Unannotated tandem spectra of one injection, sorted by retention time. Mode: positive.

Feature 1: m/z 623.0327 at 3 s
540.0068 100
623.0310 95
477.9898 38
558.0177 34
455.9880 21
393.9691 20
475.9942 20
413.9758 16
415.9711 12
351.9584 12
331.9514 10
540.9991 9
289.9401 7
457.9751 5

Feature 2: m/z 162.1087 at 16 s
103.0333 100
162.1086 95
102.0840 78
103.0051 11
102.0593 6
95.0376 5

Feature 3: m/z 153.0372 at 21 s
110.0294 100
136.0124 26
153.0366 14
109.0527 9
126.0234 9
111.0264 7
138.0194 7
137.0304 6
128.0409 6
98.0165 6
129.0371 6
107.0059 6

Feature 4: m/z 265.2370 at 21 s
265.2354 100
137.0416 60
136.0584 27
139.1214 10
138.0418 8
167.1453 6
110.0317 6
136.1107 5
122.0566 5
195.0829 5
110.0869 5
114.0523 5
108.0725 5
151.1135 5

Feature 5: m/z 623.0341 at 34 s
540.0065 100
623.0311 79
477.9893 39
558.0184 29
393.9655 25
475.9940 22
455.9853 21
413.9778 16
415.9728 15
331.9501 11
541.0128 10
351.9569 9
478.9915 7
289.9402 7

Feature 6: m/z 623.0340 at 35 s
540.0045 100
623.0311 84
477.9876 39
558.0152 32
475.9948 29
393.9680 26
455.9862 24
413.9786 19
415.9697 18
331.9518 17
541.0150 13
289.9425 11
351.9592 8
395.9715 8

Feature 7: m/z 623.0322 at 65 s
540.0052 100
623.0334 96
477.9901 43
558.0195 32
475.9940 24
455.9838 23
393.9682 20
415.9728 18
413.9749 16
541.0136 13
331.9530 10
351.9619 8
457.9834 7
289.9391 7

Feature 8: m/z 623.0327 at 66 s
540.0069 100
623.0323 94
477.9882 45
558.0170 41
475.9935 27
455.9852 26
393.9719 25
413.9742 18
415.9723 15
331.9522 15
541.0095 14
351.9597 11
287.9471 8
478.9892 7

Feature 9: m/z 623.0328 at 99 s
540.0057 100
623.0325 79
477.9905 39
558.0170 33
475.9920 22
393.9658 22
455.9863 18
413.9760 14
415.9701 13
541.0081 13
331.9532 12
289.9379 8
351.9613 8
457.9790 6

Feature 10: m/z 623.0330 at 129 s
623.0292 100
540.0052 87
477.9892 45
558.0190 34
475.9913 24
455.9869 23
393.9697 23
413.9732 19
331.9507 13
415.9669 13
541.0068 10
351.9523 9
289.9447 9
457.9847 8

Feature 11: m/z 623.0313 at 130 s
540.0060 100
623.0328 92
477.9892 42
558.0142 38
475.9911 22
455.9858 20
393.9696 18
541.0054 12
415.9745 11
413.9777 11
331.9534 10
351.9533 10
289.9417 8
457.9841 7

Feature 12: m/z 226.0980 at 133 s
125.0092 100
141.0061 48
127.0069 19
113.0112 15
191.0569 15
143.0055 13
156.0874 12
163.0242 11
193.0570 10
126.0134 9
165.0239 8
149.0135 7
128.0595 7
209.0665 6

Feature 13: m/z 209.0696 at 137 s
125.0098 100
141.0070 41
127.0070 41
113.0098 20
130.0637 8
138.9866 8
151.0146 7
126.0005 7
149.0085 6
98.9958 6
156.0725 6
191.0603 5
115.0053 5
124.9640 5

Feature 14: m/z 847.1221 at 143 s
209.0718 100
226.0945 46
211.0666 45
210.0708 20
191.0534 18
193.0590 8
227.0989 6
125.0078 6
124.9863 5
212.0685 5
807.9408 5
140.9990 5
228.1024 4

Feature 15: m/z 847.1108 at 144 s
209.0704 100
211.0652 30
226.0978 28
210.0773 20
228.0918 12
191.0617 12
140.9979 7
212.0696 5
332.1416 4

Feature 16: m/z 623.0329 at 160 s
540.0066 100
623.0320 94
477.9875 37
558.0192 29
393.9706 26
475.9956 24
455.9862 22
413.9752 17
415.9726 15
331.9532 15
541.0077 11
351.9586 11
457.9838 10
289.9451 7

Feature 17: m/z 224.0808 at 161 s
125.0103 100
127.0077 27
154.0739 19
207.0539 14
163.0266 12
179.0577 11
126.0127 11
128.0580 11
165.0097 9
141.0047 9
151.0259 9
153.0649 8
189.0425 6
129.0662 6

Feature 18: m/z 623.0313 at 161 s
540.0062 100
623.0329 98
477.9898 42
558.0163 36
475.9915 24
455.9846 24
393.9695 20
415.9720 15
541.0123 15
413.9749 15
331.9509 13
351.9533 10
289.9359 7
287.9453 6

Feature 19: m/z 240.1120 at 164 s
125.0103 100
127.0075 35
141.0065 25
191.0580 12
163.0285 11
126.0138 11
143.0026 10
179.0602 8
113.0101 6
165.0393 6
181.0544 5
151.0277 5
128.0585 5
209.0693 5

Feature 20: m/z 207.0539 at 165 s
125.0103 100
126.0159 15
153.0708 12
116.0570 11
141.0040 10
138.9914 10
155.0872 9
107.0439 9
153.0507 8
165.0099 8
115.0512 7
164.0326 7
129.0624 7
127.0086 6

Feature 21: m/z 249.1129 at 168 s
220.0841 100
152.0234 44
222.0819 32
249.1139 28
221.0905 21
125.0088 19
154.0222 13
163.0204 13
171.0998 13
149.0083 11
218.0717 9
208.0863 9
208.0689 8
153.0228 8

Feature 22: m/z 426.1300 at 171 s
256.0918 100
255.1102 98
283.1060 83
284.0923 39
241.0910 36
266.0769 21
257.1009 18
284.0490 16
268.0827 15
227.1159 14
240.0863 13
164.0704 10
226.0726 9
268.0398 8

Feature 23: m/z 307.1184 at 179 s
220.0857 100
264.0764 37
152.0242 31
222.0844 25
218.0713 22
229.1017 20
163.0323 19
221.0894 15
205.0544 13
157.0869 13
220.0430 12
149.0122 12
177.0292 10
154.0160 10

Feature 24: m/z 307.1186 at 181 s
220.0867 100
218.0671 35
264.0710 30
152.0204 21
222.0707 18
221.0915 18
154.0137 15
189.0384 13
191.0569 13
154.0714 12
307.1181 12
177.0325 12
149.0139 11
218.0349 11

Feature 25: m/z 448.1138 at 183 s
285.0751 100
286.0739 14
273.1644 10
147.9983 7
270.0547 7
283.1075 7
255.1120 6
306.0782 5
225.0417 4
336.6656 4

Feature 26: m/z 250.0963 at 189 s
125.0113 100
163.0262 65
184.0814 47
219.0574 39
149.0097 32
127.0075 28
204.0526 28
191.0598 25
193.0584 24
156.0885 22
220.0840 22
128.0581 20
155.0797 19
227.0269 19

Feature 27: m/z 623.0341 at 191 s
623.0319 100
540.0053 91
558.0197 41
477.9878 38
475.9947 25
393.9706 22
455.9874 20
415.9690 16
413.9716 15
331.9508 14
541.0091 13
351.9593 12
289.9457 9
457.9811 8

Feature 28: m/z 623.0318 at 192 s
540.0062 100
623.0332 82
477.9876 38
558.0164 34
455.9871 25
393.9685 24
475.9950 24
413.9772 16
415.9691 14
331.9547 13
541.0104 11
351.9578 9
289.9440 8
457.9824 7

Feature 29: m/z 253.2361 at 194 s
253.2350 100
112.1080 42
127.0047 16
165.0256 15
125.0157 11
206.0537 11
141.0635 10
98.0886 10
128.0582 9
184.0891 8
96.0694 8
221.0500 7
155.0794 7
153.1306 7

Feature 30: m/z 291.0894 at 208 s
291.0870 100
139.0461 19
140.0557 13
190.0400 13
125.0131 4
227.0860 4
166.0652 4
141.0562 3
192.0276 3
177.0282 3
179.0293 3
226.0762 3
197.0873 2
245.0864 2

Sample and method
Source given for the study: animalia
MS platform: maXis
Preparation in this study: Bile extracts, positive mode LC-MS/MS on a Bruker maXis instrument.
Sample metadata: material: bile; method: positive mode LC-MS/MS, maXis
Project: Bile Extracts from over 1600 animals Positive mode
